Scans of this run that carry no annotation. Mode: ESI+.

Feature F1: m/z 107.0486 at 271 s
[107.0490,100]
[107.0894,43]

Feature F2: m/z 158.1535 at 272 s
[158.1528,100]
[102.0904,60]
[113.0581,57]
[113.9625,38]
[139.9849,32]

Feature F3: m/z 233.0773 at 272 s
[233.0755,100]
[217.1125,45]
[187.0752,38]
[151.9359,37]
[192.9530,32]
[217.8044,31]
[215.1485,30]
[217.1343,17]

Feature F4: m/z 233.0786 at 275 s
[233.0811,100]
[214.8745,38]
[210.0615,36]
[217.1447,32]
[115.0730,31]
[216.0592,31]
[141.0878,24]
[215.1252,21]
[199.0983,20]
[152.0314,14]
[167.9510,11]

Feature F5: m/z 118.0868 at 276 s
[118.0854,100]
[101.0585,15]
[80.5632,7]

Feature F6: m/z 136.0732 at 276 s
[136.0733,100]
[135.0914,50]

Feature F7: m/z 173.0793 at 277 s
[173.0793,100]
[155.1034,52]
[140.9486,50]
[151.0648,50]
[156.0978,48]
[95.0842,33]
[145.0732,33]
[158.0387,31]

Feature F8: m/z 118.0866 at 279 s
[118.0858,100]
[106.5202,36]
[83.7998,25]
[82.0168,18]

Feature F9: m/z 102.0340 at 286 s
[97.0293,100]
[88.0238,76]
[100.0340,38]
[97.0111,37]

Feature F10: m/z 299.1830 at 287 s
[299.1847,100]
[225.1052,20]
[297.2401,16]
[133.0979,15]
[213.0570,15]
[237.1020,15]
[216.9397,14]
[280.9497,14]
[213.0193,12]
[215.9949,11]
[237.9568,11]
[265.0116,11]
[257.9940,7]

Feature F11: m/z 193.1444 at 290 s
[83.0728,100]
[84.0780,52]
[172.0462,42]
[89.0647,28]
[82.0640,27]
[169.9950,26]
[110.0993,26]
[81.0690,25]
[138.1274,25]
[177.0203,24]
[116.9744,20]
[186.9636,19]
[163.0408,19]
[84.0948,12]
[176.0694,12]
[161.9764,7]
[152.0608,3]

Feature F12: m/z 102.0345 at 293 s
[88.0229,100]
[97.0263,99]
[100.0371,49]
[90.0184,36]
[84.9557,26]
[78.9370,24]
[85.0877,12]
[90.8882,9]

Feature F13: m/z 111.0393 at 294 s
[88.0232,100]
[87.0046,84]
[99.0148,80]
[111.0359,70]
[102.0422,20]

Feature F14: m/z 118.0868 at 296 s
[118.0862,100]
[102.9821,13]
[99.0442,9]

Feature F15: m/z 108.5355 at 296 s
[98.5122,100]
[98.0142,46]
[96.3504,40]
[87.0037,37]
[87.5441,16]
[102.5509,13]

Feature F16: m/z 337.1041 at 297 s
[337.1054,100]
[331.2127,35]
[253.9360,32]
[261.1137,30]
[245.0624,29]
[259.0298,29]
[251.0330,25]
[194.9825,22]
[75.0234,21]
[225.0428,20]
[335.1789,20]

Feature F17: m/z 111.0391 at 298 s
[88.0210,100]
[99.0134,92]
[79.0219,91]
[111.0381,79]
[98.8980,78]
[91.0305,75]
[96.0073,70]
[90.0053,68]
[97.0273,64]
[107.0195,58]
[98.9830,50]
[87.0037,39]
[79.8956,30]

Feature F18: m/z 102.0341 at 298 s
[99.5310,100]
[88.0247,84]
[79.0160,70]
[97.0275,61]
[90.5266,33]
[79.5175,32]
[88.5272,30]

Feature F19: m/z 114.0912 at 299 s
[114.0910,100]
[114.1122,20]
[113.9667,14]
[114.0537,14]
[114.1493,5]

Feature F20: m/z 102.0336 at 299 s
[88.0217,100]
[79.0158,62]
[89.0228,49]
[97.0281,39]
[84.9613,23]
[76.0479,8]

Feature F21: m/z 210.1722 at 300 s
[80.8847,100]
[169.9924,97]
[193.0800,90]
[90.9772,81]
[163.0789,75]
[107.0708,70]
[151.9824,68]
[175.1105,67]
[175.1526,67]
[105.0359,64]
[99.0462,61]
[195.1295,59]
[168.9443,36]
[177.1923,35]

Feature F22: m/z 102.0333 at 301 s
[88.0212,100]
[97.0280,40]
[84.9630,25]
[100.0379,16]
[79.0961,13]

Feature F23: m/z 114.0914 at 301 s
[114.0896,100]
[82.5343,14]
[111.5433,14]
[107.5568,11]

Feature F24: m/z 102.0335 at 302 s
[88.0222,100]
[79.0183,47]
[88.1161,39]
[100.0320,32]

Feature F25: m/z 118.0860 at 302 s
[118.0865,100]
[118.2292,11]
[118.1233,4]

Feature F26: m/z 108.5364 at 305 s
[98.5144,100]
[97.5159,81]
[106.5324,48]
[87.0035,38]
[98.0140,37]
[96.0119,33]
[95.5110,26]

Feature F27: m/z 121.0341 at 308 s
[102.9701,100]
[111.0401,82]
[88.0222,60]
[79.0201,59]
[97.0287,54]
[84.9572,53]
[91.0247,46]
[99.9862,26]
[79.0996,12]

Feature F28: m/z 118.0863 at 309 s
[118.0858,100]
[109.5223,22]
[98.4279,8]

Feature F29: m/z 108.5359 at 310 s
[90.9488,100]
[96.0091,55]
[87.0036,49]

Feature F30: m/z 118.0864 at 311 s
[118.0862,100]
[112.9820,19]

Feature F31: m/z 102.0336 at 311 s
[88.0251,100]
[96.9777,95]
[79.0165,89]
[97.0278,88]
[100.0299,68]
[97.0110,51]

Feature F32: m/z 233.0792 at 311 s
[233.0791,100]
[192.9446,50]
[85.0620,43]
[99.0402,42]
[197.1117,42]
[217.1417,41]
[209.9433,40]
[124.0842,34]
[186.1002,34]
[191.9242,31]
[152.1049,28]
[215.2155,15]
[155.1009,15]

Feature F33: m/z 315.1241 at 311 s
[149.0580,100]
[99.0660,74]
[161.1426,71]
[285.9264,67]
[99.0422,62]
[97.0991,60]
[268.9517,50]
[277.2102,48]
[116.1245,47]
[150.0654,47]
[270.8917,47]
[272.1430,44]
[279.8844,44]
[281.2463,44]
[132.9901,43]
[249.1528,39]
[165.1570,35]
[291.0790,31]

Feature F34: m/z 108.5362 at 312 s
[87.0036,100]
[96.0092,71]
[105.0237,61]
[99.0146,51]
[89.9619,45]
[107.0236,45]

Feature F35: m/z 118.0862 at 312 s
[118.0861,100]
[99.0027,12]

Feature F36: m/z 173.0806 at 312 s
[173.0826,100]
[130.0492,54]
[92.9025,21]
[155.1084,6]

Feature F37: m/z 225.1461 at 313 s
[225.1446,100]
[114.0941,43]
[74.9958,34]
[158.9622,33]
[160.9283,28]
[166.0500,26]
[145.0995,25]
[187.8101,24]
[188.9314,24]
[201.9670,24]
[147.0818,24]
[197.1118,17]
[209.1118,17]
[127.0784,9]
[191.0880,9]
[188.8495,5]

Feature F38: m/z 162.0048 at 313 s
[143.9929,100]
[162.0072,74]
[129.0197,58]
[125.9827,50]
[144.0144,48]
[139.9920,31]

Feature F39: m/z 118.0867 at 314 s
[118.0863,100]
[107.5156,12]
[76.4419,11]
[78.4116,8]
[110.4940,6]
[90.8863,3]

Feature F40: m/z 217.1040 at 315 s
[217.1035,100]
[157.9962,60]
[141.0005,53]
[152.1099,46]
[193.0773,41]
[186.0732,36]

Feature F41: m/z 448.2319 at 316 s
[133.0639,100]
[297.1316,47]
[149.0582,34]
[227.1261,33]
[399.2422,32]
[202.1422,30]
[198.9693,26]
[276.9456,26]
[105.0869,25]
[298.1369,25]
[345.1328,24]
[299.1385,24]
[226.1475,23]
[409.1700,23]
[200.0392,22]
[151.0770,22]
[367.0836,21]
[427.8766,21]

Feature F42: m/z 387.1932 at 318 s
[175.0117,100]
[387.1972,73]
[275.0653,43]
[290.8861,35]
[124.9317,32]
[204.9615,29]
[267.1066,26]
[101.0586,26]
[330.9559,22]
[331.1317,21]
[308.0927,20]
[337.2129,19]
[384.7666,19]
[336.1259,16]
[385.2230,15]
[331.3430,12]
[345.6614,8]

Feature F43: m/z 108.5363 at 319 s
[98.5114,100]
[87.0013,17]
[93.3554,17]
[95.5132,17]
[90.5286,16]
[99.5356,15]
[89.5100,15]
[97.5160,14]
[96.0073,13]
[108.5386,12]
[88.4374,10]
[87.0186,6]

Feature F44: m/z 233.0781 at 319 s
[133.9779,100]
[87.9763,95]
[217.1011,91]
[188.9289,84]
[171.1350,60]
[139.0763,58]
[155.0739,38]

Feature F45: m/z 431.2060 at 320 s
[133.0643,100]
[415.2148,32]
[119.0846,30]
[135.0836,20]
[151.0797,14]
[416.2112,14]
[134.0667,13]
[279.1221,13]
[282.1444,12]
[288.9366,12]
[129.0525,12]
[298.1378,12]
[107.0823,10]
[120.0978,9]
[280.1212,9]
[112.0480,9]
[335.0409,9]
[157.0981,9]

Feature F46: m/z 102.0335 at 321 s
[97.0269,100]
[79.0176,65]
[88.0254,63]
[100.0540,23]
[91.9909,19]

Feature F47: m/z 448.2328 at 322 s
[297.1329,100]
[147.0674,56]
[133.0625,51]
[298.1355,33]
[280.1242,32]
[297.1619,30]
[270.9967,27]
[135.0038,26]
[135.0800,22]
[279.1203,22]
[134.0722,21]
[111.0464,20]
[414.1717,20]
[313.1168,19]

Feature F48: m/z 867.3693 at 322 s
[453.1680,100]
[454.1700,37]
[437.1909,17]
[455.1639,11]
[455.1163,5]
[417.2034,5]
[252.0830,5]
[337.0997,5]
[350.0178,5]
[437.2515,5]
[118.9805,5]
[707.3347,4]
[491.4554,4]
[846.9771,4]
[439.2057,4]
[454.2364,4]
[438.1978,4]
[457.2350,4]

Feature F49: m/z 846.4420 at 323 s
[437.1938,100]
[415.2104,72]
[119.0849,44]
[432.2376,27]
[135.0791,25]
[416.2145,24]
[281.1384,17]
[433.2422,14]
[438.1984,9]
[147.0649,9]
[120.0884,8]
[411.7758,5]
[298.9391,5]
[415.2662,5]
[224.2144,5]
[434.1830,5]
[388.9893,5]
[368.1432,4]

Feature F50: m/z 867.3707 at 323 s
[453.1679,100]
[454.1691,42]
[455.1700,13]
[445.1749,8]
[135.0799,7]
[453.3196,6]
[438.1919,5]
[443.4108,5]
[101.0705,5]
[457.2603,4]
[291.8496,4]
[521.1444,4]
[457.1710,4]
[822.9771,4]
[364.8512,4]
[580.7852,4]
[789.2938,4]
[437.1912,4]

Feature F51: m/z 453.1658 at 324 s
[453.1708,100]
[281.7300,17]
[294.0169,17]
[137.0556,16]
[418.0157,15]
[448.1495,15]
[193.0800,14]
[380.8961,12]
[90.9773,11]
[373.2337,11]
[426.8615,11]
[109.0983,11]
[133.0979,11]
[451.1720,5]

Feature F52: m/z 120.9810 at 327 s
[87.0074,100]
[84.9570,98]
[97.0306,94]
[102.9802,60]
[106.0305,56]
[102.9660,52]
[99.8531,46]

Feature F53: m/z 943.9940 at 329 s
[943.9953,100]
[584.2830,33]
[564.7380,32]
[279.0570,31]
[660.0858,31]
[437.1956,30]
[484.1842,30]
[445.8716,29]
[770.5569,29]
[736.1080,28]
[572.9691,28]
[870.9748,28]
[329.1824,24]
[694.7808,24]
[511.8152,23]
[233.9232,22]
[793.7570,22]
[513.1202,19]

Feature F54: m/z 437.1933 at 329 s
[196.9053,100]
[429.4984,95]
[401.9399,93]
[323.0793,91]
[376.8719,83]
[277.9888,81]
[342.1074,81]
[381.0436,81]
[381.0049,74]
[133.9939,66]
[288.8788,62]
[418.2149,60]
[192.9530,55]
[382.1620,41]
[275.9474,34]

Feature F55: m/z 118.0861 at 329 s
[118.0873,100]
[85.0785,32]
[95.0183,32]
[82.0096,23]

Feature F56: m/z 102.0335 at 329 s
[88.0233,100]
[97.0289,92]
[79.0166,40]
[100.0379,40]
[100.0538,13]

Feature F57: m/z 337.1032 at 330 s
[144.0788,100]
[133.0865,82]
[112.9799,75]
[293.2097,75]
[335.2734,67]
[125.0317,66]
[309.1962,59]
[201.9331,58]
[320.0884,55]
[162.0019,48]
[321.3452,47]
[267.7957,46]
[220.9638,39]
[182.0520,35]
[279.1269,34]
[261.9624,18]

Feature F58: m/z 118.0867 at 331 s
[118.0880,100]
[85.0291,30]
[110.0264,20]

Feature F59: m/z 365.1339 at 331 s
[365.1366,100]
[128.9678,52]
[173.0778,36]
[315.3720,32]
[325.9120,32]
[246.9019,30]
[339.1137,30]
[326.8278,25]
[350.0512,23]
[347.2857,9]
[309.1648,4]

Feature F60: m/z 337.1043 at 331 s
[337.1078,100]
[172.9574,34]
[272.8815,24]
[223.1410,24]
[157.0331,23]
[190.0177,23]
[133.0841,23]
[297.0824,23]
[274.9114,22]
[297.1064,22]
[237.2336,20]
[233.9626,20]
[271.0947,18]
[319.2743,18]
[181.0153,17]
[296.8186,17]
[261.9815,16]
[319.3240,14]

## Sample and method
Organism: Homo sapiens
MS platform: maXis
Study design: Skin swabs from a single volunteer were collected at psoriasis lesions and at nearby healthy skin to compare skin metabolites. The design is a pilot observational comparison of lesional versus healthy skin, with blanks and empty swabs.
Sample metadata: method: C18 reverse phase, ESI positive, maXis; clinical group: healthy; extract: ethanol-water (1:1); material: skin swab
Study: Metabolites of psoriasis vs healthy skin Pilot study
